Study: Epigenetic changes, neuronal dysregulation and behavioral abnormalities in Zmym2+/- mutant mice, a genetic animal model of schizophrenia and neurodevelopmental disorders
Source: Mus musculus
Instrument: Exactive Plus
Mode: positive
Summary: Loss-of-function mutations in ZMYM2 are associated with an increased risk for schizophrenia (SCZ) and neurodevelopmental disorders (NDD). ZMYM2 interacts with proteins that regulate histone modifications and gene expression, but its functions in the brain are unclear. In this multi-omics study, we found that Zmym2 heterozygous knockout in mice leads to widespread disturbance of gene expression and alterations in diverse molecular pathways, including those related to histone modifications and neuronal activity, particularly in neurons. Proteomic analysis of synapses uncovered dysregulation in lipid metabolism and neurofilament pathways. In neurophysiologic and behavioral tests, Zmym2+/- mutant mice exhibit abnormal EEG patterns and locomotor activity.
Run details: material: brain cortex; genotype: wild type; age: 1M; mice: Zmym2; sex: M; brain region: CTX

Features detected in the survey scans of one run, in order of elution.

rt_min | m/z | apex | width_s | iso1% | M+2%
8.73 | 385.332 | 9.4e4 | 2 | - | -
8.74 | 819.572 | 1.7e5 | 3 | - | -
8.74 | 339.345 | 1.7e5 | 6 | - | -
8.74 | 329.160 | 1.6e5 | 4 | - | -
8.74 | 421.336 | 1.5e5 | 2 | - | -
8.74 | 569.581 | 1.1e5 | 2 | - | -
8.74 | 751.624 | 1.1e5 | 2 | - | -
8.74 | 252.046 | 1.0e5 | 3 | - | -
8.74 | 450.358 | 3.7e5 | 4 | - | -
8.74 | 552.535 | 2.8e5 | 2 | - | -
8.74 | 922.555 | 2.6e5 | 3 | - | -
8.74 | 534.526 | 1.2e5 | 1 | - | -
8.74 | 381.298 | 1.1e5 | 3 | - | -
8.74 | 228.196 | 9.8e4 | 3 | - | -
8.74 | 414.322 | 9.3e4 | 2 | - | -
8.74 | 236.066 | 9.2e4 | 2 | - | -
8.75 | 904.585 | 2.2e5 | 3 | - | -
8.75 | 862.535 | 6.4e5 | 2 | 54 | -
8.75 | 915.544 | 2.3e5 | 1 | - | -
8.75 | 278.233 | 1.0e5 | 4 | - | -
8.75 | 486.452 | 8.3e4 | 1 | - | -
8.75 | 812.596 | 2.4e5 | 1 | - | -
8.75 | 447.347 | 1.9e5 | 4 | - | -
8.75 | 304.285 | 1.5e5 | 4 | - | -
8.76 | 795.071 | 3.6e5 | 1 | - | -
8.79 | 674.511 | 4.8e5 | 5 | - | -
8.79 | 241.579 | 4.0e5 | 4 | - | -
8.82 | 242.532 | 3.0e5 | 5 | - | -
8.82 | 719.578 | 5.2e5 | 5 | - | -
8.83 | 371.316 | 2.3e5 | 3 | - | -
8.84 | 907.599 | 5.5e5 | 3 | - | -
8.84 | 794.627 | 3.9e5 | 4 | - | -
8.85 | 245.371 | 3.6e5 | 3 | - | -
8.86 | 732.523 | 5.5e5 | 3 | - | -
8.86 | 789.657 | 4.0e5 | 3 | - | -
8.86 | 385.281 | 4.5e5 | 1 | - | -
8.87 | 317.325 | 2.9e5 | 5 | - | -
8.87 | 889.570 | 6.0e5 | 4 | - | -
8.87 | 313.274 | 4.2e5 | 7 | - | -
8.87 | 331.284 | 2.4e5 | 2 | - | -
